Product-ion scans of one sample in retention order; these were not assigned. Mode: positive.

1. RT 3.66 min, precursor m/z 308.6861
strong (>30%): 85.0294 99.0847 105.0719 107.0521 110.0679 116.0205 128.0718 131.0503 134.1022 160.1172 162.0204 177.0852 179.0476 179.1450 181.0880 182.0111 183.1035 186.1341 193.1102 195.0968 195.1190 197.0907 218.8553 220.1653 233.1916 242.1127 251.1318 258.1675 264.1891 266.1445 273.1688 279.0855 290.1451 292.1942 298.1921 308.6849

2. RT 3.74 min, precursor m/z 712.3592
strong (>30%): 184.0731 712.3599
medium (5-30%): 91.0307 167.0756 185.0822 201.0496 209.0769 219.1116 225.1277 239.0577 241.0726 247.0584 324.0932 335.1763 339.1202 340.2103 351.2109 353.1917 355.1105 361.1895 367.2145 384.2355 387.1296 390.2155 407.2423 409.0085 431.1867 436.2423 437.2120 465.1439 472.3226 513.1871 588.7043 605.9826 623.3616 710.7211

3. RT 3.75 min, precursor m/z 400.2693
strong (>30%): 400.2711
medium (5-30%): 85.0338 91.0554 93.0675 99.0414 99.0807 125.0964 149.1291 155.0451 155.0823 156.9055 158.0701 167.0835 183.1036 207.1378 219.1177 229.0832 231.1465 234.2299 243.1023 245.1326 249.0502 249.1445 253.1589 281.2289 300.1418 345.1689 345.1985 349.1982 354.1057 355.2083 371.2890 379.1351 381.2475 383.1464 389.1858

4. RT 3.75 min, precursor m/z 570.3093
strong (>30%): 353.1802 570.3087
medium (5-30%): 95.0471 100.0764 155.0699 161.1335 165.0893 173.1823 177.1383 183.1009 184.0783 235.1726 250.1167 265.0314 273.2232 315.0688 386.1548 394.3066 401.1608 412.3190 413.3281 431.2945 452.2509 463.2434 483.2423 488.1730 492.2648 510.2897 510.2957 511.2952 512.2829 512.3261 566.3463 567.2676 567.3091 568.3240

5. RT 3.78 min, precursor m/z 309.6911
strong (>30%): 162.0229 221.1756
medium (5-30%): 76.0233 85.0327 99.0808 99.0967 105.0699 107.0882 116.0193 119.0853 123.1153 125.0987 147.1102 151.1129 179.0492 180.0606 187.1463 191.1340 193.1618 204.1167 211.1727 219.0854 222.1765 233.1918 244.1651 257.1960 261.2230 279.2330 283.1931 290.2153 293.2057 300.6839 302.1967 307.1726 309.6917

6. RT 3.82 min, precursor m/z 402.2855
strong (>30%): 402.2841
medium (5-30%): 99.0747 114.0841 127.1159 135.1213 143.0732 144.0994 145.0518 163.0463 163.1460 165.0917 177.1650 179.1479 184.0787 184.1184 193.0856 205.1582 206.1190 239.0674 280.1082 282.8949 287.0838 292.0755 301.1082 301.1187 331.2167 341.1813 341.2401 348.9497 366.1919 369.2010 372.2878 383.1565 385.1716
weak (<5%): 97.1026 143.1066

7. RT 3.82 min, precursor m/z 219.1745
strong (>30%): 203.1444 219.1746
medium (5-30%): 139.0477 141.0722 143.1090 147.9472 150.0109 155.0131 156.0214 165.0920 175.1351 176.0720 191.1103 193.0192 201.1092 204.1424 208.0879 209.9738
weak (<5%): 177.0828

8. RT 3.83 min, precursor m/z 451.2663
strong (>30%): 449.2472 451.2671
medium (5-30%): 101.0590 118.0878 121.1040 134.0447 142.9423 173.1143 209.1081 221.0649 243.1429 253.1359 259.1320 266.0734 277.1100 307.1868 320.3830 321.2569 327.1302 332.2722 335.1899 335.2774 348.0984 364.0723 373.1759 378.2597 379.1665 393.1327 393.2172 394.2246 407.6530 409.1259 414.2617 432.2212 433.2700 441.1525

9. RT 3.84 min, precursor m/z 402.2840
strong (>30%): 402.2859
medium (5-30%): 85.0311 91.1144 93.0982 107.0675 107.0840 109.0985 129.0586 135.0981 140.0427 145.0484 145.0954 155.0724 181.1537 183.1710 213.1104 225.1457 227.1291 229.1074 241.1779 245.1373 270.1754 272.1331 273.1393 295.1361 321.0461 324.0934 324.2297 325.2022 348.1872 357.6786 367.2021 367.2288 386.2331 387.1547 400.2694

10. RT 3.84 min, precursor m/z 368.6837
strong (>30%): 179.0484 184.0759 368.6838
medium (5-30%): 104.1090 107.0881 137.1287 147.1198 159.1159 162.0260 169.0999 190.1413 195.1110 205.1222 206.0559 207.0834 213.1337 228.2280 235.1299 247.1243 251.1951 267.1592 271.1320 272.0280 274.1473 276.9075 283.2062 294.0663 302.9464 309.8344 319.9373 321.1246 330.2820 338.1860 342.9231 358.1533 361.1768

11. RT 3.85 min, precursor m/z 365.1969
strong (>30%): 123.0821 158.1027 181.1096 267.1657 275.1209 287.3062 323.1405 365.1960
medium (5-30%): 109.1027 127.0732 151.0394 162.0128 168.0763 177.1277 183.0956 209.1110 223.1303 230.1122 231.1405 237.0546 239.1842 245.1185 261.1199 269.1550 287.0262 293.2097 295.1704 295.9304 319.2502 329.1702 330.9518 332.2065 348.9457 349.2322 354.9607 363.1670

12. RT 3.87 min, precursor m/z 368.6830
strong (>30%): 119.0873 179.0513 184.0717 197.1331 213.1643 253.1938 254.1992 351.1613 368.6829
medium (5-30%): 97.0612 100.0803 101.0589 104.1079 107.0839 117.0188 129.0925 144.0119 146.9821 159.0907 180.0551 183.1153 185.1356 187.1489 203.1417 205.1557 214.1622 261.1390 271.2077 272.2052 324.9327 333.6562 337.1042 345.2131 349.2032 361.6907 361.8447

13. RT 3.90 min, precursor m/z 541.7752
strong (>30%): 271.2083 279.2305
medium (5-30%): 94.0732 104.1047 105.1088 116.0194 119.0897 127.1205 136.0861 151.1130 155.1272 175.1484 183.1012 184.1050 185.0764 187.1411 207.1181 215.1039 239.1506 242.1256 253.1943 272.2119 278.0790 283.1865 299.1564 309.2042 354.2487 390.0787 409.0859 438.2758 441.2991 496.3479 507.2953 509.2798 521.3651 525.2587

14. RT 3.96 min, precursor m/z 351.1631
strong (>30%): 253.1951 254.2005 351.1640
medium (5-30%): 81.0722 83.0874 95.0831 113.0613 114.0925 139.1133 143.0945 147.0280 157.0852 159.1220 161.1268 162.0128 162.0295 167.1066 169.0984 171.0842 171.1181 183.1036 193.1158 197.1275 197.1331 205.1564 211.1468 237.1680 249.1791 252.1207 255.2025 257.1479 269.2694 273.1833 293.1736 313.2368 315.1972

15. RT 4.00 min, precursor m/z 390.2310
strong (>30%): 111.0809 113.0608 121.0993 139.1225 139.1389 140.1131 151.1125 162.0987 163.1119 169.1203 173.0848 187.1105 189.1263 196.1744 201.1114 219.1792 223.0882 223.1298 227.1338 227.1578 237.1461 239.1775 244.1462 245.1367 247.1395 251.1725 254.2242 273.2079 283.1620 308.1919 314.6689 346.2976 353.1389 361.1323 364.2194 371.1578

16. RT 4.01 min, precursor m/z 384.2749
strong (>30%): 382.2587 384.2745
medium (5-30%): 85.0269 99.0807 107.0902 109.0691 123.0821 125.1031 131.0882 135.0726 143.1112 144.1049 149.0926 151.1079 152.0813 161.1293 163.1504 177.0887 177.1674 181.1229 183.1117 184.0723 197.1290 199.1144 204.0710 205.1497 229.0500 271.2052 305.2627 307.2632 309.1686 324.1543 334.2750 351.1645 351.2147 367.2860

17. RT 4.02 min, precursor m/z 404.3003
strong (>30%): 404.3011
medium (5-30%): 85.0259 104.0415 109.1017 145.1002 157.0826 179.1757 189.1691 197.1900 225.1875 301.2019 341.1735 356.6999 368.2216
weak (<5%): 99.0451 111.0437 114.0457 123.1152 145.0450 147.0811 154.1018 162.1015 184.1723 189.0992 202.0788 213.1162 223.1481 225.1487 245.1372 272.2086 305.1201 325.2057 342.1122 366.9426 377.1446 402.1985

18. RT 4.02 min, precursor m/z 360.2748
strong (>30%): 167.0783 283.1951 360.2759
medium (5-30%): 93.0694 97.0574 99.0788 107.0881 109.0652 111.1171 135.1235 140.0615 141.0886 142.0340 163.0868 171.1046 180.0632 181.0935 187.1163 199.0963 205.0537 205.1478 219.1796 220.1786 221.1268 227.1342 231.0890 245.1185 284.1117 289.2165 292.1535 309.1791 323.1905 327.2205 350.1221 352.9486 358.2511

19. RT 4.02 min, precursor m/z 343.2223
strong (>30%): 95.0879 97.1025 100.0504 103.0465 125.0585 129.0654 131.0343 139.0875 144.1064 151.0736 164.0750 165.0646 167.0731 167.1040 170.0517 179.1078 184.0047 184.0723 191.1559 197.1550 222.1467 242.2095 248.0737 259.1185 259.1765 265.1773 267.1006 269.1778 282.1804 285.1331 285.1801 287.1745 306.1402 326.2048 328.1260 343.2191

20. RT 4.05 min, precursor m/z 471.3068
strong (>30%): 107.0890 302.1920 371.2227 437.2217 455.2314 471.3109
medium (5-30%): 97.0635 123.1190 137.1313 139.0268 141.0606 143.1092 144.1019 155.1100 162.0766 169.0874 171.0896 183.1014 194.0889 202.1019 223.1695 226.9517 239.0892 245.1316 249.1451 262.1158 264.2351 283.2001 294.2480 313.1425 328.1617 359.1712 425.1511 439.2762 451.2404 469.2068

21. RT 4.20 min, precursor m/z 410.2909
strong (>30%): 410.2904
medium (5-30%): 85.0264 93.0701 157.1026 181.1229 189.1637 255.2103 256.2076 272.2184 273.2198 295.2010 313.2110 313.2308 333.1929 353.1805
weak (<5%): 105.0698 107.0858 109.0644 127.1180 144.1040 155.1096 158.0500 161.1288 187.1427 199.1458 206.1239 217.0736 240.1583 246.1359 277.1428 329.1897 354.2818 357.2228 393.2626 395.2832 407.2384

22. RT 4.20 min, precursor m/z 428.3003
strong (>30%): 428.2989
medium (5-30%): 93.0674 99.0837 103.0769 104.0334 109.1006 116.0171 133.0992 133.1060 135.0763 143.1085 145.0524 155.1071 159.1008 161.0939 187.1626 189.1320 195.1719 205.1192 220.0945 223.1689 225.1845 249.1822 255.2095 256.2117 264.2053 268.1626 269.2039 273.2149 281.1955 313.1451 394.2307 409.2503 411.2946 413.2970 426.2636

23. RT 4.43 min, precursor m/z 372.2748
strong (>30%): 372.2759
medium (5-30%): 95.0880 99.0392 107.0882 109.1008 119.0919 127.9683 143.1042 145.0524 151.1508 155.0701 169.0794 177.0882 181.0696 181.1098 187.0620 187.1574 193.1603 199.1344 201.1233 229.1167 235.1362 239.0766 252.1178 254.1456 276.1826 285.0964 287.1007 317.2681 330.1411 336.1933 353.2325 356.2153 364.8327 367.1796 370.6680

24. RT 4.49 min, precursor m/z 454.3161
strong (>30%): 454.3174
medium (5-30%): 91.0555 93.0695 99.0808 117.0706 118.0769 137.0961 143.1061 149.0927 157.0528 164.1134 169.0768 188.1448 192.0989 211.0977 213.1163 216.1652 221.0233 229.0744 231.1225 231.1770 235.1636 240.0814 242.8914 249.1478 250.1547 269.1519 278.7899 279.1591 291.1572 292.2082 301.0812 336.9275 385.0797 408.0389 452.2640

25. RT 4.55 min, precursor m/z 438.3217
strong (>30%): 438.3229
medium (5-30%): 81.0668 85.0271 85.0429 95.0859 113.0738 141.0910 144.1088 157.0727 161.9748 163.1478 171.1207 177.1198 185.1140 213.1162 233.1505 240.1862 242.0323 259.1573 265.1449 267.1592 285.0625 327.2416 345.0912 354.9982 355.1708 356.1210 367.1983 369.6753 401.2406 401.2885 404.2380 421.2541 435.2699 436.2159 436.2844

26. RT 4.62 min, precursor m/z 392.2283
strong (>30%): 113.0611
medium (5-30%): 114.0653 392.2261
weak (<5%): 83.0857 113.0146 121.0405 149.0928 157.0803 161.1346 167.0373 189.1323 196.9540 245.1371 289.1830 355.2988 375.1963 376.3410 382.2479

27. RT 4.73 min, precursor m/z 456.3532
strong (>30%): 131.1075 439.3260 454.3152 456.3521
medium (5-30%): 132.1124 135.1210 147.0734 151.0343 151.0906 158.0874 164.1514 165.1096 171.1387 174.1400 175.1335 189.1426 189.1684 195.1411 225.1664 227.1325 227.1550 234.1534 238.1255 244.1993 245.0621 245.1213 251.2011 265.2224 266.1378 313.0286 332.2315 356.3799 377.2344 437.2521 439.2397 454.2534

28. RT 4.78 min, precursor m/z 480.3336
strong (>30%): 480.3305
medium (5-30%): 85.0298 116.0811 123.0420 127.1109 143.0917 145.0494 145.0686 146.1066 151.1197 157.0423 171.0811 173.1529 187.1185 227.1256 228.1311 233.1393 247.1267 249.1972 251.2006 260.1160 277.1752 277.2149 305.2271 306.2473 321.1771 336.2357 358.2049 437.2235 445.2971 446.2053 449.2519 465.1385 477.2840 477.3490 478.5656

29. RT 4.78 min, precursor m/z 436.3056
strong (>30%): 436.3046
medium (5-30%): 86.0373 97.0669 99.0817 100.0820 119.0892 135.0791 144.1036 145.0614 145.0998 153.1289 157.0473 161.1011 173.1358 178.1278 179.1446 180.1402 185.1270 187.1457 215.1730 233.1454 257.1859 273.1714 275.1979 280.1738 287.1433 308.2091 319.0642 364.1582 364.8502 377.2303 393.1351 401.1876 402.2573 434.2683 434.2879

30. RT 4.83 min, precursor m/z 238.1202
strong (>30%): 238.1207
medium (5-30%): 135.1026 175.1638 193.1212
weak (<5%): 151.0539 163.0791 178.1202

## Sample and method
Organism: Homo sapiens
Acquired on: maXis
Study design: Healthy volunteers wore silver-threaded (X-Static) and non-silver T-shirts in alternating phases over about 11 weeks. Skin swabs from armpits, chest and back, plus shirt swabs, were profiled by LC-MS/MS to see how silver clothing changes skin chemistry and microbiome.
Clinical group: healthy
Material: skin swab, armpit
Time: Week 10
Method: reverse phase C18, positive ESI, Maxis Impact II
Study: Lululemon clothes study
